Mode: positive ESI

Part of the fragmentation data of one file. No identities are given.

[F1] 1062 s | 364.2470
Abundant, > 25 %: [314.247]
Low abundance, ≤ 5 %: [312.232]

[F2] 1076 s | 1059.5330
Abundant, > 25 %: [507.271; 508.275; 523.246]
Less abundant, 5–25 %: [485.289; 486.293; 509.278; 524.249; 991.554; 992.557; 1007.528]
Low abundance, ≤ 5 %: [525.247; 597.238; 993.560; 1008.531]

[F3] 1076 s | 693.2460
Abundant, > 25 %: [487.295; 643.246]

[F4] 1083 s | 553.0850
Abundant, > 25 %: [288.196]
Less abundant, 5–25 %: [258.149; 289.199; 314.211; 485.113; 486.113]
Low abundance, ≤ 5 %: [487.111; 501.086]

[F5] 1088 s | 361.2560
Abundant, > 25 %: [226.952; 311.256]

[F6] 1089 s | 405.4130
Abundant, > 25 %: [354.409]
Less abundant, 5–25 %: [355.413]

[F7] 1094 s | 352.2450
Abundant, > 25 %: [286.162]

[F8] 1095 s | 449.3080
Abundant, > 25 %: [399.308]
Less abundant, 5–25 %: [340.264]

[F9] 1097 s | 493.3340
Abundant, > 25 %: [443.334]
Less abundant, 5–25 %: [376.318]

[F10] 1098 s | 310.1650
Abundant, > 25 %: [260.165]
Less abundant, 5–25 %: [258.149]

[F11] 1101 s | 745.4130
Abundant, > 25 %: [335.256; 695.413]

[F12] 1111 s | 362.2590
Abundant, > 25 %: [311.256]
Less abundant, 5–25 %: [312.259]

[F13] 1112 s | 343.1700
Abundant, > 25 %: [293.170]
Less abundant, 5–25 %: [272.165]

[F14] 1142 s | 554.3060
Abundant, > 25 %: [260.165]
Low abundance, ≤ 5 %: [482.324]

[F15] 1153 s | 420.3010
Abundant, > 25 %: [369.298]
Less abundant, 5–25 %: [370.301]

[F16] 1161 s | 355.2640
Abundant, > 25 %: [282.279; 304.261]
Less abundant, 5–25 %: [283.283; 305.264]

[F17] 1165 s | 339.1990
Abundant, > 25 %: [260.165]
Less abundant, 5–25 %: [289.199]

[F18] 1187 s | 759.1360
Abundant, > 25 %: [369.199; 437.186; 505.174; 573.161; 641.148; 709.136]

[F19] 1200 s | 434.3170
Abundant, > 25 %: [383.313]
Less abundant, 5–25 %: [384.317]

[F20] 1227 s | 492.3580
Abundant, > 25 %: [441.355; 442.358]

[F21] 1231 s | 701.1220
Abundant, > 25 %: [261.168; 286.180; 382.310]
Less abundant, 5–25 %: [383.314; 633.150; 634.151; 635.149; 649.124]
Low abundance, ≤ 5 %: [636.149; 650.125; 651.122]

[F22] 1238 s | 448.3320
Abundant, > 25 %: [397.329]
Less abundant, 5–25 %: [398.332]

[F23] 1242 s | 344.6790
Abundant, > 25 %: [294.178; 294.679]

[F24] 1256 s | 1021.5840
Abundant, > 25 %: [397.329]
Less abundant, 5–25 %: [971.584]

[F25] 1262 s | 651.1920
Abundant, > 25 %: [329.242; 397.230; 465.217]
Less abundant, 5–25 %: [601.192]

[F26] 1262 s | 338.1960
Abundant, > 25 %: [260.165; 288.196]

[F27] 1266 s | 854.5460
Abundant, > 25 %: [409.271; 804.546]

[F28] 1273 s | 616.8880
Abundant, > 25 %: [362.926; 566.888]

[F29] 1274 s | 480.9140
Abundant, > 25 %: [226.952; 430.914]

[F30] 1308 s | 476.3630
Abundant, > 25 %: [397.329]
Less abundant, 5–25 %: [426.363]

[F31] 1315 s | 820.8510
Abundant, > 25 %: [158.964; 770.851]

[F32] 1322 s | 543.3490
Abundant, > 25 %: [381.334]
Less abundant, 5–25 %: [493.349]

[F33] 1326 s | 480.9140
Abundant, > 25 %: [362.926; 430.914]

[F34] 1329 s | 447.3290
Abundant, > 25 %: [294.939; 397.329]

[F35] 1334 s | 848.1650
Abundant, > 25 %: [797.162; 798.165]

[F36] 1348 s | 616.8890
Abundant, > 25 %: [430.914; 566.889]

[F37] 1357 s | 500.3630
Abundant, > 25 %: [449.360]
Less abundant, 5–25 %: [450.363]

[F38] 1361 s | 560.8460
Abundant, > 25 %: [510.345; 510.846]

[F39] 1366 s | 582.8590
Abundant, > 25 %: [532.357; 532.859]

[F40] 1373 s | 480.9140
Abundant, > 25 %: [158.964; 430.914]
